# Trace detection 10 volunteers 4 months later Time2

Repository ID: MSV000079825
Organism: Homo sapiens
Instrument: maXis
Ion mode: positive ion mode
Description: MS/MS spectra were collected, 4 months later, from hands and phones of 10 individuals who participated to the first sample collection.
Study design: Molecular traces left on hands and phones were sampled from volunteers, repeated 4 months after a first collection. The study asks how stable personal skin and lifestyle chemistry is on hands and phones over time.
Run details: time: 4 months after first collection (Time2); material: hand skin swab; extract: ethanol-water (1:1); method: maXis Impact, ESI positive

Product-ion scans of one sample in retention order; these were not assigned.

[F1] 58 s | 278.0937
```text
149.0310 20
157.0742 19
171.0280 24
173.0687 31
174.0571 33
175.0274 28
181.1276 25
189.0031 22
189.0424 50
190.9947 21
191.0571 27
192.0661 24
199.1976 28
207.0514 49
209.0729 28
210.0750 21
219.0552 100
220.0566 25
228.9419 22
233.0677 30
237.0196 35
237.0645 42
239.0179 25
246.0659 34
249.0312 27
255.0088 20
258.1712 25
259.1763 20
```

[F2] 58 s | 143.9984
```text
84.9609 100
88.0485 32
104.0076 39
122.0238 59
125.9685 32
125.9873 76
126.0690 23
126.1651 18
126.9734 34
127.0766 48
127.9711 38
143.9952 60
```

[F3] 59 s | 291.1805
```text
81.0717 6
112.9945 7
120.0619 6
141.0951 10
143.1569 9
154.1842 6
156.9868 8
157.0834 100
158.0850 11
167.0888 9
171.0897 5
176.9123 6
188.9100 9
191.0579 7
208.0577 6
209.0550 7
221.0728 7
231.0939 5
232.0358 6
245.1426 5
247.0846 6
247.1190 9
249.1819 8
260.9865 8
265.0598 6
273.1727 6
273.2747 6
288.9428 5
```

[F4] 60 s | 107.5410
```text
78.9992 37
95.9068 82
96.0316 100
96.1018 8
105.0383 57
```

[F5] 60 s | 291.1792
```text
105.0189 10
155.1372 7
157.0842 100
157.1092 17
158.0834 14
158.9380 3
173.0923 8
178.0951 10
189.0442 9
217.0756 11
228.9992 9
230.9913 9
233.0770 9
242.0304 8
242.0614 7
244.0503 12
249.0659 6
260.0294 8
273.1762 6
275.1105 11
```

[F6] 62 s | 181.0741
```text
83.0150 8
95.0459 6
97.9676 12
98.9735 7
99.0409 6
109.0815 7
114.0124 8
115.9973 10
122.0569 6
123.0418 7
123.0793 7
125.0656 10
128.0230 7
135.1082 8
137.0791 7
138.0715 8
139.0366 7
139.9604 6
139.9887 8
141.9623 6
155.0604 8
159.9700 14
161.9733 7
162.9805 7
163.0541 6
166.0706 8
175.9688 6
181.0733 100
```

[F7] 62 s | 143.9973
```text
84.9596 100
97.9565 25
99.0805 47
102.9670 50
105.1005 7
117.9820 40
122.0152 34
125.0992 43
125.9708 16
125.9898 36
127.0790 34
127.9735 35
131.9598 31
132.0455 43
143.9964 35
```

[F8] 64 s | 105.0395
```text
103.5211 92
105.0413 100
```

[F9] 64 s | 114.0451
```text
106.0247 100
```

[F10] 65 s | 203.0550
```text
84.0755 14
97.9938 36
109.0606 39
111.0818 29
133.9723 29
151.0788 38
157.0817 32
162.0087 100
164.0441 16
165.0116 38
171.9812 58
176.0162 42
178.9725 34
180.0658 47
181.0259 54
185.0891 53
185.1460 36
185.9891 40
193.0825 40
195.0844 52
203.0544 33
```

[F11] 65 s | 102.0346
```text
79.0160 65
81.9828 4
84.9567 9
88.0235 100
91.0290 23
96.1019 2
97.0283 36
98.9913 9
100.0317 11
```

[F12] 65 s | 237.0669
```text
95.0861 47
97.0681 51
97.1053 51
112.9925 55
138.0667 52
146.0840 52
157.0792 51
173.0531 60
174.0546 63
177.0395 43
179.9857 51
180.0739 56
181.0741 100
186.0977 51
189.0113 42
191.0195 46
191.0580 40
205.0687 15
209.0499 67
212.9346 59
213.9436 67
219.0601 53
220.0502 78
237.0660 32
```

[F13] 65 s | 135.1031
```text
100.9933 100
114.9663 52
116.9853 91
117.0865 70
135.1028 91
```

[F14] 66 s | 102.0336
```text
79.0175 97
79.0788 7
80.1105 3
82.0170 9
83.0204 13
84.0828 10
84.8895 8
84.9598 22
88.0230 100
88.0784 3
91.0302 12
97.0279 31
100.0296 14
```

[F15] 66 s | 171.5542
```text
85.1042 46
97.1053 48
106.9900 42
110.0135 49
115.0282 48
117.9560 15
119.0144 46
125.9882 52
127.1148 31
128.0228 100
130.9650 48
132.0077 34
133.8848 25
137.0290 55
143.9916 39
145.0012 35
146.0362 99
149.0383 42
150.0166 98
153.0914 38
154.9339 34
155.1098 42
159.0283 48
159.0534 33
160.0410 61
163.0616 75
169.0506 88
```

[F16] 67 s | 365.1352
```text
97.0308 35
99.0408 33
109.8497 36
122.9556 37
169.0239 35
178.0047 26
181.0706 30
183.0747 32
184.1048 28
203.0621 36
209.0752 34
220.0177 33
234.9340 30
253.0042 29
265.0113 32
273.0188 28
274.9652 29
275.8801 36
300.0354 28
305.1278 26
335.1087 28
339.1869 26
345.2284 28
363.0810 34
363.2061 28
363.2365 34
363.3237 28
365.1336 100
```

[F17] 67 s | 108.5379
```text
87.0022 100
87.0560 25
90.9499 60
98.0786 30
106.1374 25
```

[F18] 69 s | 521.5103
```text
131.9301 25
157.0868 35
174.9854 28
181.0769 28
182.0745 23
188.0496 19
219.0153 41
225.1605 31
237.9792 40
247.9271 19
272.0656 26
320.9440 25
329.0524 21
339.0333 24
339.1139 27
344.1202 29
360.1671 24
362.9827 23
386.0583 33
392.0644 34
450.2596 22
451.4809 34
489.4872 46
498.4894 50
498.9901 38
507.0002 20
507.4793 100
507.5156 18
```

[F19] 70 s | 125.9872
```text
84.9601 82
100.9954 50
102.0301 23
107.0889 53
114.0273 55
114.0443 100
115.0304 58
124.0327 43
```

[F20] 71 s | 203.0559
```text
97.9682 44
105.0331 43
106.9921 73
115.9747 43
130.0100 47
137.0280 74
143.9988 60
146.9633 60
148.0123 60
160.9490 42
160.9920 54
162.0036 64
162.9448 47
171.0742 71
173.0792 51
179.9686 58
180.0445 44
181.0768 53
183.0478 64
184.9781 72
186.9648 60
187.1309 56
192.0576 74
193.0577 47
193.9353 63
198.0477 78
198.1313 84
203.0530 100
```

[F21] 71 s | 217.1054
```text
84.9611 19
110.0125 32
110.0752 25
119.0284 26
141.0550 33
151.0275 14
157.0898 28
161.0450 23
165.0014 26
166.0589 8
171.0273 17
171.1028 25
173.0504 20
174.9958 20
179.0258 33
181.0741 28
185.1162 32
187.0764 29
191.0551 25
193.1213 39
199.0909 29
200.1341 28
209.0638 22
215.0542 29
217.1033 100
```

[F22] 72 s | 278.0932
```text
136.0768 42
150.0166 47
158.0285 32
163.0591 39
165.0704 34
171.1106 33
173.0530 44
174.0546 29
181.0687 47
190.0278 42
191.0635 51
203.0389 31
204.0611 43
211.0367 72
219.0520 100
220.0545 36
221.0759 28
235.1293 36
237.0344 34
237.0658 33
247.0191 32
254.9072 33
254.9580 33
258.1234 34
259.1252 45
259.8914 46
268.0037 45
273.1367 56
```

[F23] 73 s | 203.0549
```text
95.0842 35
97.0642 29
97.1014 24
114.9706 28
128.9501 7
142.9855 21
143.9725 32
143.9916 24
145.0131 24
160.9692 20
161.9605 22
167.0349 21
167.1275 22
170.1020 33
171.0533 30
178.9672 29
178.9938 24
180.0578 23
180.9803 49
181.0821 20
182.0502 18
189.2193 38
199.1526 29
201.0896 7
203.0529 100
```

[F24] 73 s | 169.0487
```text
86.9650 54
105.9652 25
110.0104 49
110.0626 29
123.0770 47
128.0184 11
131.0354 49
133.9792 38
146.0287 62
147.0260 28
147.9857 42
150.9541 27
151.0397 40
153.0963 46
155.0058 40
157.0517 46
158.0835 44
159.0860 15
160.0212 55
160.0489 50
169.0491 100
```

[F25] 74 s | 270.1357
```text
90.9783 44
100.9893 23
117.9992 47
130.0916 48
132.1008 100
135.9468 26
143.0212 39
152.1055 46
166.0537 40
175.0247 31
177.0659 56
180.0605 30
185.0106 29
211.2073 33
212.8969 25
213.9639 44
221.0312 34
228.1506 51
229.2070 42
237.0282 32
240.9695 47
244.0346 52
249.0218 25
250.1128 39
251.0548 29
251.0894 46
251.1178 32
266.1529 49
```

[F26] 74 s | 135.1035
```text
89.0580 17
97.9899 99
100.9932 80
115.9115 26
117.0952 83
123.0307 68
123.0461 100
135.1013 75
```

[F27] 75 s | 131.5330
```text
84.9593 83
86.0986 78
94.0141 85
101.0214 100
111.0231 75
120.0250 86
122.0129 83
126.9690 82
```

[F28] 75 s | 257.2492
```text
84.9575 75
115.0070 73
142.0685 38
149.1356 52
153.1284 63
159.1413 75
163.1481 64
165.1319 73
167.0144 53
168.1506 59
169.0240 58
169.9256 8
187.9922 100
194.9399 23
196.0753 74
199.0601 95
200.9713 95
202.2429 21
217.0376 74
223.0511 70
223.0868 25
224.0569 90
233.1165 49
234.0625 53
245.0712 93
246.9816 59
```

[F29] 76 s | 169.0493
```text
99.9740 3
110.9750 29
122.9425 22
128.0185 15
129.9787 15
137.0305 28
145.9928 24
146.0333 32
147.0286 11
147.0817 23
148.0560 31
150.0168 19
151.0350 25
151.1059 25
155.0530 18
155.0704 11
159.0209 26
160.0415 22
161.9734 10
163.0135 26
164.9709 19
169.0489 100
```

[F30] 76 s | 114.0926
```text
105.0373 10
114.0906 100
```

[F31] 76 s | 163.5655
```text
101.9638 100
119.9814 63
122.0614 87
123.9043 9
127.0431 71
145.9567 53
146.9973 97
147.0166 49
152.0542 90
161.0653 81
```

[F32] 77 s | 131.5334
```text
79.0170 63
84.9593 45
86.0950 48
95.0455 46
100.0158 50
102.0623 13
112.0182 55
113.9668 100
114.0996 82
115.0796 40
115.9673 36
121.0257 53
124.9699 44
```

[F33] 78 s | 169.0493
```text
89.1219 3
93.0690 27
98.0589 11
100.9594 21
105.0332 27
107.0457 37
110.0084 33
110.9666 35
125.9843 21
126.9691 25
127.0835 20
128.0208 49
128.1086 13
128.1627 8
143.9965 20
146.9707 26
147.0407 28
159.0611 33
161.0476 31
163.0033 29
169.0455 100
```

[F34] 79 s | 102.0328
```text
79.0166 100
80.0731 6
84.9595 28
88.0249 39
97.0290 30
```

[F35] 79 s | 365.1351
```text
99.0468 57
113.1386 51
123.0418 45
135.0828 61
157.0875 59
162.9881 44
181.0781 73
193.0606 66
199.0939 34
221.0494 60
228.0877 59
229.0686 45
233.0741 100
236.1774 40
265.0115 47
276.8531 50
281.0779 42
285.0457 36
299.0092 34
319.1247 51
324.0678 30
325.1830 40
325.9802 40
351.3758 40
357.0993 66
363.0644 41
363.2141 40
365.1357 99
```

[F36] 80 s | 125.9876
```text
84.9609 100
95.0144 52
96.0531 31
102.9670 31
103.9894 14
108.9900 34
112.9883 29
115.0283 86
115.0582 14
116.9725 27
```

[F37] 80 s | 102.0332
```text
79.0182 49
80.0179 6
84.9497 7
84.9758 9
88.0248 100
88.0504 10
88.0878 6
88.1214 5
89.0261 9
91.0031 6
91.0269 14
91.9052 4
93.0248 10
97.0302 18
99.8884 3
99.9938 3
```

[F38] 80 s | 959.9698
```text
307.8246 40
392.8370 28
424.9371 29
428.0031 27
434.4378 26
435.0727 24
481.0652 29
496.4467 29
503.0714 31
521.6987 33
545.9762 33
560.9633 32
590.7913 23
596.8049 23
601.9501 26
631.4137 42
660.5016 44
664.8050 29
703.5893 24
766.0648 23
778.7254 42
781.0764 28
790.0459 34
853.9579 37
901.9773 24
954.0839 26
957.9545 30
959.9626 100
```

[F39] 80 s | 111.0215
```text
88.0262 88
93.0709 88
96.9878 21
100.0336 96
102.0361 79
111.0252 100
```

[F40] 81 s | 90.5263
```text
78.0030 5
79.0180 42
79.0329 16
88.0056 16
88.0234 100
```

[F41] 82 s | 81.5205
```text
79.0166 100
```

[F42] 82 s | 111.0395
```text
79.0170 86
83.0005 79
88.0240 66
89.0017 19
89.1257 7
91.0316 100
96.0102 71
97.0250 64
101.1354 23
```

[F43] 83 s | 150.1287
```text
80.9983 3
84.9593 3
88.0187 4
90.9746 3
99.0012 2
103.0397 4
110.0088 3
116.0058 4
118.0771 4
119.0176 4
121.0279 3
121.0848 3
125.0989 4
126.9780 2
127.9915 3
128.0245 4
131.9460 3
132.0045 4
132.0421 3
135.1031 3
150.1275 100
```

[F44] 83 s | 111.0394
```text
87.8955 50
88.0187 46
91.0278 49
99.0111 100
100.0137 52
100.0351 59
101.0094 61
```

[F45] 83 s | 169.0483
```text
110.0108 51
111.9814 33
126.9758 42
131.0286 5
135.0850 34
139.0483 44
139.9816 48
145.0468 36
146.0576 39
146.9948 34
149.9631 15
151.0300 38
152.9512 33
159.0610 43
169.0462 100
```

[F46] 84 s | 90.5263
```text
75.2384 2
79.0171 67
79.5184 23
85.5234 23
87.0040 27
88.0226 100
88.5236 13
90.5270 8
```

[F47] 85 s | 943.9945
```text
265.0536 17
293.2998 6
365.1091 11
392.9475 14
412.9329 13
416.8529 12
425.6636 15
458.8902 9
530.9766 8
580.7772 8
616.8856 11
637.3438 12
652.8822 8
677.9703 7
722.9041 7
734.8591 7
747.0536 9
770.5332 5
826.8882 5
827.9759 12
831.9894 8
865.2781 10
867.9438 12
921.9988 10
928.2155 4
939.2959 5
940.9863 9
943.9858 100
```

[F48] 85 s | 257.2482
```text
84.9593 43
85.1043 44
121.1067 35
133.0939 34
139.0718 44
144.1135 31
145.1139 44
157.0901 44
158.9606 37
168.1429 30
181.0795 29
182.0664 35
187.0248 18
195.1762 22
195.9973 42
215.1973 45
215.9804 26
217.0757 31
232.9343 8
239.1257 30
257.2491 100
```

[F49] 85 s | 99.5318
```text
77.0655 13
78.9940 10
79.0205 43
80.9965 34
82.0225 33
87.0022 31
88.0038 56
88.0222 100
90.0242 32
92.9481 14
97.0166 46
97.0294 46
```

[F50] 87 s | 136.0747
```text
77.0427 17
77.0584 8
86.0561 9
88.9341 6
105.0331 16
115.0774 14
117.0909 15
134.1014 16
136.0734 100
```

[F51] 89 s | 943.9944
```text
169.9852 19
287.1225 16
321.9179 17
455.1289 15
479.1898 13
479.4513 20
493.9442 25
503.6963 24
513.7783 18
548.9562 21
552.0756 18
565.9659 13
602.1062 25
619.4089 14
637.3937 16
654.8259 14
666.8795 14
671.7090 20
679.1520 15
684.8535 15
693.5161 16
728.9416 17
744.0535 14
777.5759 16
785.1251 21
941.0530 14
941.4803 23
943.9960 100
```
